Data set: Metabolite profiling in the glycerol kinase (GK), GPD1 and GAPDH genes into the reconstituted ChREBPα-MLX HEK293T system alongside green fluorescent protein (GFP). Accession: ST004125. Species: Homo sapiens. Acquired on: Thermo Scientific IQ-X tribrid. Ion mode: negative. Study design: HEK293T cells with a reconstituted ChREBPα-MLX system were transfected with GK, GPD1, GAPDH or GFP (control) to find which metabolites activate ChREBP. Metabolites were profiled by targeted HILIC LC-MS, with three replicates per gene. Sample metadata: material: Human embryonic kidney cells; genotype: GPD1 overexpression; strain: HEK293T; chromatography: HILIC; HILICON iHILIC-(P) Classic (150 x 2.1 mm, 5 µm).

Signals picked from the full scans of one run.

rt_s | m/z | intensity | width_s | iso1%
440 | 323.087 | 2.2e4 | 6 | -
440 | 87.822 | 2.2e4 | 9 | -
440 | 702.073 | 2.0e4 | 7 | -
440 | 162.077 | 1.4e4 | 7 | -
440 | 108.057 | 1.3e4 | 9 | -
442 | 200.056 | 2.3e5 | 9 | -
442 | 331.555 | 1.6e5 | 9 | 29
442 | 185.057 | 6.5e4 | 9 | -
442 | 245.078 | 6.4e4 | 12 | -
442 | 174.077 | 6.1e4 | 9 | -
442 | 168.018 | 6.0e4 | 10 | -
442 | 87.045 | 5.4e4 | 9 | -
442 | 73.791 | 3.6e4 | 9 | -
442 | 265.019 | 3.5e4 | 9 | -
442 | 162.023 | 3.4e4 | 7 | -
442 | 117.056 | 2.8e4 | 12 | -
442 | 241.012 | 2.6e4 | 7 | -
442 | 73.792 | 2.5e4 | 7 | -
442 | 203.067 | 2.3e4 | 6 | -
442 | 295.093 | 1.8e4 | 14 | -
442 | 343.995 | 1.6e4 | 9 | -
443 | 299.087 | 1.4e5 | 6 | -
443 | 926.255 | 1.2e5 | 7 | 36
443 | 283.114 | 9.4e4 | 7 | -
443 | 171.066 | 2.6e4 | 9 | -
443 | 400.043 | 1.5e4 | 6 | -
445 | 649.303 | 1.2e5 | 6 | -
445 | 261.132 | 8.3e4 | 6 | -
445 | 411.165 | 5.1e4 | 10 | -
445 | 166.039 | 4.6e4 | 9 | -
445 | 97.028 | 3.6e4 | 9 | -
445 | 158.057 | 2.3e4 | 9 | -
446 | 644.267 | 1.3e5 | 6 | -
446 | 775.337 | 9.5e4 | 6 | -
446 | 376.101 | 8.0e4 | 12 | 17
446 | 627.254 | 6.4e4 | 6 | -
446 | 409.105 | 5.4e4 | 6 | -
446 | 345.143 | 4.9e4 | 10 | -
446 | 324.093 | 4.2e4 | 6 | -
446 | 277.038 | 3.6e4 | 6 | -
446 | 239.082 | 3.3e4 | 6 | -
446 | 177.040 | 2.8e4 | 15 | -
446 | 261.064 | 2.7e4 | 6 | -
448 | 428.109 | 1.1e5 | 6 | -
448 | 217.119 | 8.6e4 | 7 | -
448 | 603.158 | 7.6e4 | 6 | -
448 | 294.069 | 7.5e4 | 7 | -
448 | 293.099 | 4.8e4 | 10 | -
448 | 381.110 | 3.3e4 | 6 | -
449 | 299.101 | 2.1e5 | 7 | 9
449 | 100.040 | 2.1e5 | 25 | -
449 | 226.049 | 1.3e5 | 7 | -
449 | 368.088 | 1.1e5 | 6 | -
449 | 257.078 | 1.1e5 | 7 | -
449 | 434.037 | 1.0e5 | 22 | 17
449 | 125.001 | 8.8e4 | 9 | -
449 | 694.248 | 7.3e4 | 6 | -
449 | 152.996 | 6.8e4 | 7 | -
449 | 316.116 | 4.9e4 | 9 | -
449 | 218.103 | 2.2e4 | 22 | -
449 | 192.988 | 2.0e4 | 4 | -
449 | 445.159 | 1.9e4 | 6 | -
449 | 213.017 | 1.9e4 | 4 | -
449 | 409.490 | 1.5e4 | 9 | -
450 | 80.965 | 1.6e5 | 20 | -
450 | 179.046 | 1.1e5 | 7 | -
450 | 431.091 | 8.7e4 | 6 | -
450 | 95.980 | 8.6e4 | 42 | -
450 | 145.051 | 6.7e4 | 9 | -
450 | 91.029 | 6.2e4 | 41 | -
450 | 104.035 | 5.5e4 | 9 | -
450 | 262.086 | 4.2e4 | 7 | -
450 | 113.055 | 4.2e4 | 29 | -
450 | 91.040 | 3.6e4 | 23 | -
450 | 188.962 | 3.4e4 | 6 | -
450 | 103.040 | 3.4e4 | 32 | -
450 | 262.985 | 3.2e4 | 7 | -
450 | 321.087 | 2.4e4 | 7 | -
450 | 76.771 | 2.2e4 | 7 | -
450 | 419.457 | 1.8e4 | 6 | -
450 | 207.051 | 1.8e4 | 6 | -
450 | 167.046 | 1.6e4 | 7 | -
450 | 99.020 | 1.5e4 | 33 | -
452 | 344.032 | 2.3e5 | 12 | 10
452 | 76.520 | 2.2e5 | 9 | -
452 | 403.148 | 2.1e5 | 7 | -
452 | 129.541 | 1.9e5 | 9 | -
452 | 651.116 | 1.7e5 | 9 | 30
452 | 254.078 | 1.5e5 | 7 | -
452 | 135.541 | 1.5e5 | 9 | -
452 | 143.046 | 1.4e5 | 9 | -
452 | 635.141 | 1.3e5 | 10 | -
452 | 402.164 | 1.0e5 | 6 | -
452 | 160.007 | 1.0e5 | 7 | -
452 | 153.067 | 9.6e4 | 7 | -
452 | 153.532 | 8.3e4 | 9 | -
452 | 552.057 | 6.2e4 | 10 | 21
452 | 920.243 | 6.0e4 | 6 | -
452 | 197.057 | 5.5e4 | 6 | -
452 | 96.977 | 4.4e4 | 13 | -
452 | 100.077 | 4.1e4 | 9 | -
452 | 304.664 | 4.1e4 | 7 | -
452 | 210.088 | 4.1e4 | 7 | -
452 | 171.077 | 4.0e4 | 12 | -
452 | 178.051 | 4.0e4 | 9 | -
452 | 307.498 | 3.7e4 | 7 | -
452 | 93.035 | 3.5e4 | 22 | -
452 | 89.029 | 3.2e4 | 23 | -
452 | 76.770 | 3.2e4 | 7 | -
452 | 110.025 | 3.0e4 | 25 | -
452 | 212.075 | 2.8e4 | 25 | -
452 | 958.199 | 2.8e4 | 6 | -
452 | 116.900 | 2.6e4 | 19 | -
452 | 189.054 | 2.4e4 | 7 | -
452 | 283.264 | 2.3e4 | 23 | -
452 | 228.099 | 2.2e4 | 7 | -
452 | 203.103 | 2.2e4 | 6 | -
452 | 157.123 | 2.1e4 | 19 | -
452 | 117.075 | 2.0e4 | 44 | -
452 | 118.993 | 1.9e4 | 22 | -
452 | 137.024 | 1.8e4 | 7 | -
452 | 260.088 | 1.8e4 | 9 | -
452 | 197.097 | 1.8e4 | 9 | -
452 | 153.033 | 1.8e4 | 6 | -
452 | 231.044 | 1.7e4 | 9 | -
452 | 118.897 | 1.7e4 | 10 | -
452 | 110.036 | 1.4e4 | 9 | -
453 | 146.038 | 2.0e5 | 11 | -
453 | 126.056 | 4.0e4 | 12 | -
453 | 140.046 | 1.8e4 | 14 | -
455 | 122.025 | 2.5e4 | 32 | -
456 | 314.097 | 1.8e5 | 7 | -
456 | 125.036 | 1.3e5 | 10 | -
456 | 167.044 | 1.2e5 | 6 | -
456 | 101.072 | 1.2e5 | 9 | -
456 | 84.045 | 9.8e4 | 10 | -
456 | 187.072 | 6.8e4 | 9 | -
456 | 95.025 | 5.9e4 | 17 | -
456 | 115.051 | 4.1e4 | 10 | -
456 | 636.144 | 3.2e4 | 10 | -
456 | 712.139 | 3.0e4 | 9 | -
456 | 99.056 | 2.8e4 | 11 | -
456 | 346.031 | 2.2e4 | 12 | -
456 | 250.058 | 1.4e4 | 13 | -
456 | 126.020 | 1.4e4 | 20 | -
458 | 147.043 | 1.8e5 | 11 | -
458 | 330.071 | 6.7e4 | 9 | -
458 | 129.019 | 5.9e4 | 14 | -
458 | 204.051 | 5.9e4 | 9 | -
458 | 85.029 | 5.5e4 | 22 | -
458 | 222.044 | 4.3e4 | 11 | -
458 | 146.514 | 3.5e4 | 11 | -
458 | 391.043 | 3.3e4 | 10 | -
458 | 392.027 | 3.1e4 | 10 | -
458 | 250.093 | 2.9e4 | 6 | -
458 | 611.144 | 2.7e4 | 16 | -
459 | 145.056 | 1.1e5 | 11 | -
459 | 129.032 | 4.1e4 | 9 | -
459 | 145.580 | 3.2e4 | 9 | -
459 | 103.053 | 1.8e4 | 7 | -
461 | 105.002 | 1.2e5 | 6 | -
461 | 156.066 | 4.5e4 | 10 | -
461 | 105.997 | 1.8e4 | 22 | -
462 | 98.967 | 2.4e5 | 23 | -
462 | 171.006 | 2.4e5 | 6 | -
462 | 96.009 | 2.4e5 | 14 | -
462 | 134.047 | 2.2e5 | 23 | -
462 | 247.039 | 2.2e5 | 6 | -
462 | 698.078 | 2.2e5 | 7 | 28
462 | 179.056 | 2.2e5 | 20 | -
462 | 184.002 | 2.1e5 | 6 | -
462 | 73.567 | 2.0e5 | 9 | -
462 | 847.110 | 1.7e5 | 6 | -
462 | 157.062 | 1.7e5 | 20 | -
462 | 168.028 | 1.5e5 | 10 | -
462 | 249.055 | 1.5e5 | 11 | -
462 | 855.142 | 1.3e5 | 6 | -
462 | 687.106 | 1.2e5 | 6 | 35
462 | 831.136 | 1.1e5 | 6 | -
462 | 126.031 | 8.9e4 | 23 | -
462 | 121.029 | 8.7e4 | 53 | -
462 | 82.030 | 7.9e4 | 20 | -
462 | 73.029 | 7.6e4 | 13 | -
462 | 85.004 | 7.4e4 | 25 | -
462 | 88.004 | 7.3e4 | 20 | -
462 | 191.056 | 7.1e4 | 6 | -
462 | 114.902 | 6.9e4 | 47 | -
462 | 255.233 | 6.5e4 | 11 | -
462 | 183.018 | 6.4e4 | 13 | -
462 | 248.973 | 6.2e4 | 19 | -
462 | 86.025 | 5.8e4 | 19 | -
462 | 127.040 | 5.8e4 | 7 | -
462 | 434.124 | 5.2e4 | 9 | -
462 | 89.906 | 5.1e4 | 6 | -
462 | 111.020 | 5.1e4 | 29 | -
462 | 84.009 | 4.4e4 | 20 | -
462 | 97.041 | 4.4e4 | 14 | -
462 | 99.009 | 4.3e4 | 7 | -
462 | 127.015 | 4.2e4 | 25 | -
462 | 198.022 | 4.0e4 | 6 | -
